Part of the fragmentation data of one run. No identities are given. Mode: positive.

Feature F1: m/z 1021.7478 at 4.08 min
101.007 <19> 135.004 <36> 241.939 <34> 265.146 <35> 278.872 <35> 308.896 <34> 336.939 <31> 393.729 <14> 395.141 <67> 396.155 <100> 397.144 <30> 407.214 <44> 411.103 <29> 422.983 <27> 430.131 <16> 438.084 <16> 470.936 <41> 531.745 <46> 565.060 <31> 580.032 <36> 612.232 <30> 633.730 <40> 644.589 <32> 721.306 <47> 744.744 <27> 760.749 <11> 766.689 <22> 777.711 <34> 849.564 <20> 906.267 <36> 930.003 <38> 943.978 <23> 944.976 <32> 945.985 <25> 990.672 <46> 1013.529 <29>

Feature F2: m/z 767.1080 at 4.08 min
156.949 <5> 201.076 <12> 290.931 <18> 339.036 <14> 382.815 <17> 386.821 <13> 390.808 <13> 392.123 <23> 393.184 <13> 394.448 <17> 394.851 <10> 395.148 <100> 395.267 <7> 395.377 <16> 395.405 <6> 395.472 <9> 395.651 <13> 395.718 <8> 395.892 <6> 396.007 <5> 396.150 <31> 397.145 <28> 397.192 <15> 411.099 <14> 424.187 <12> 429.116 <18> 446.981 <9> 448.927 <7> 480.246 <7> 484.517 <10> 485.284 <6> 613.730 <7> 665.354 <13> 687.137 <15> 726.988 <12> 763.490 <6>

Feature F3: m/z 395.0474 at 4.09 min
128.016 <34> 130.063 <100> 131.070 <29> 135.039 <29> 195.065 <34> 199.080 <23> 205.010 <27> 214.102 <27> 217.074 <23> 239.053 <32> 246.039 <23> 247.142 <32> 264.123 <18> 272.845 <15> 280.040 <17> 281.053 <27> 282.028 <24> 285.038 <25> 286.057 <30> 299.054 <23> 300.062 <22> 313.038 <10> 317.065 <21> 330.121 <27> 331.203 <27> 393.216 <21>

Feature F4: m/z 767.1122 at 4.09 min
150.988 <8> 194.851 <11> 213.095 <7> 221.204 <7> 252.993 <14> 373.169 <11> 390.738 <6> 391.710 <14> 392.143 <9> 393.129 <13> 393.374 <4> 395.147 <100> 395.275 <4> 396.145 <49> 397.141 <9> 411.099 <12> 412.121 <8> 429.125 <17> 485.407 <8> 489.220 <12> 495.288 <7> 516.016 <11> 546.016 <7> 557.818 <11> 571.185 <4> 582.864 <14> 602.286 <9> 681.068 <8> 732.677 <7> 741.983 <12>

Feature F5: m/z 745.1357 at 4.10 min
110.924 <9> 122.964 <15> 129.885 <14> 130.066 <100> 131.069 <16> 132.062 <11> 132.085 <11> 159.051 <9> 170.050 <13> 183.099 <16> 193.105 <18> 214.087 <23> 214.109 <13> 225.072 <16> 239.075 <10> 242.091 <26> 243.098 <9> 244.109 <17> 256.097 <17> 262.121 <14> 302.054 <13> 325.010 <12> 328.178 <15> 371.039 <9> 373.169 <69> 374.163 <10> 374.194 <11> 399.019 <9> 430.115 <14> 437.206 <10> 451.118 <10> 510.488 <14> 519.159 <10> 523.116 <10> 524.993 <11> 711.887 <11>

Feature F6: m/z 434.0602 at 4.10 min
95.068 <49> 130.067 <47> 132.067 <29> 156.206 <5> 159.084 <45> 171.100 <39> 190.050 <39> 205.820 <26> 225.102 <42> 247.089 <66> 281.036 <26> 281.076 <100> 293.868 <20> 296.059 <43> 308.099 <54> 309.078 <48> 317.079 <48> 325.135 <33> 351.115 <38> 366.126 <86> 366.159 <80> 396.403 <38> 396.871 <30> 426.071 <38> 429.121 <40> 431.217 <33> 432.235 <28>

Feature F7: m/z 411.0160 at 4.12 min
113.077 <32> 121.078 <28> 123.044 <27> 154.076 <30> 168.993 <33> 172.013 <32> 176.918 <30> 181.016 <33> 199.100 <22> 213.096 <33> 215.099 <25> 217.109 <28> 228.104 <32> 241.084 <100> 241.113 <16> 241.184 <19> 242.090 <88> 243.100 <30> 247.136 <26> 247.725 <14> 255.103 <25> 277.790 <28> 282.107 <54> 283.099 <34> 340.156 <48> 341.162 <22> 342.155 <20> 346.943 <28> 347.128 <23> 351.163 <20> 360.254 <24>

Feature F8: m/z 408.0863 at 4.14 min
125.099 <7> 134.888 <11> 137.884 <9> 151.169 <10> 158.106 <11> 174.071 <11> 182.064 <7> 191.111 <9> 197.089 <9> 202.105 <7> 204.105 <10> 206.251 <11> 213.097 <13> 214.909 <9> 216.959 <9> 225.057 <14> 227.089 <10> 229.989 <12> 232.859 <26> 238.122 <10> 241.085 <100> 242.085 <43> 243.095 <9> 243.763 <8> 245.172 <7> 255.102 <15> 256.108 <8> 260.805 <7> 282.110 <16> 283.097 <33> 284.103 <8> 301.885 <8> 311.944 <7> 340.154 <52> 341.163 <9> 341.224 <8>

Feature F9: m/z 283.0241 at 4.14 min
121.063 <31> 135.859 <28> 141.069 <33> 150.837 <34> 157.069 <28> 169.060 <33> 170.069 <24> 185.095 <23> 191.056 <26> 196.134 <25> 197.057 <26> 207.041 <31> 208.082 <33> 209.897 <24> 211.067 <28> 212.087 <27> 214.070 <29> 224.055 <28> 225.055 <41> 226.049 <23> 236.038 <24> 237.047 <48> 237.091 <27> 239.071 <26> 240.077 <84> 240.110 <29> 241.093 <33> 250.061 <24> 252.038 <30> 252.079 <36> 253.044 <24> 254.067 <26> 255.080 <33> 267.067 <70> 268.070 <100> 274.304 <26>

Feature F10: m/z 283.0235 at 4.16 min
140.057 <10> 141.069 <18> 142.076 <12> 150.864 <11> 152.060 <12> 159.890 <10> 166.203 <12> 169.064 <18> 171.056 <12> 193.069 <11> 194.071 <21> 196.055 <12> 197.058 <29> 198.063 <18> 205.089 <10> 209.059 <25> 211.076 <30> 214.065 <12> 222.073 <14> 223.067 <14> 224.040 <10> 224.081 <11> 225.053 <67> 226.051 <17> 235.121 <13> 237.056 <55> 239.068 <49> 240.078 <100> 241.081 <22> 251.071 <22> 252.044 <19> 253.047 <15> 267.066 <29> 268.072 <87> 269.081 <27> 270.092 <13>

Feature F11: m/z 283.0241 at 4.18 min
126.134 <7> 141.070 <11> 147.870 <7> 153.069 <15> 155.060 <7> 166.076 <7> 169.066 <37> 183.039 <14> 192.053 <7> 193.065 <8> 194.069 <11> 197.059 <43> 198.062 <10> 199.037 <13> 208.050 <14> 209.060 <18> 210.064 <9> 211.070 <21> 212.079 <8> 222.062 <8> 223.075 <26> 224.079 <9> 225.054 <81> 226.058 <38> 236.042 <7> 237.053 <64> 238.056 <23> 239.072 <40> 240.077 <100> 241.082 <39> 251.068 <38> 252.038 <20> 252.075 <9> 267.062 <73> 268.071 <71> 269.075 <26>

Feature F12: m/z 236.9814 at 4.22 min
100.078 <80> 101.023 <18> 107.048 <41> 108.113 <61> 117.035 <54> 128.106 <49> 135.040 <100> 140.856 <44> 151.002 <42> 163.039 <50> 170.089 <40> 173.019 <53> 180.925 <56> 209.042 <100> 209.986 <60> 212.912 <31> 215.055 <27> 221.888 <39> 229.079 <60> 232.104 <34> 232.847 <20>

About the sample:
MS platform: maXis
Run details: material: Cyclo(tryptophyltryptophyl); run type: standard; method: Bruker maXis qTOF, C18, positive ESI, data-dependent MS/MS; extract: methanol
Project: Pretwick Phytochemical Library (NIH)
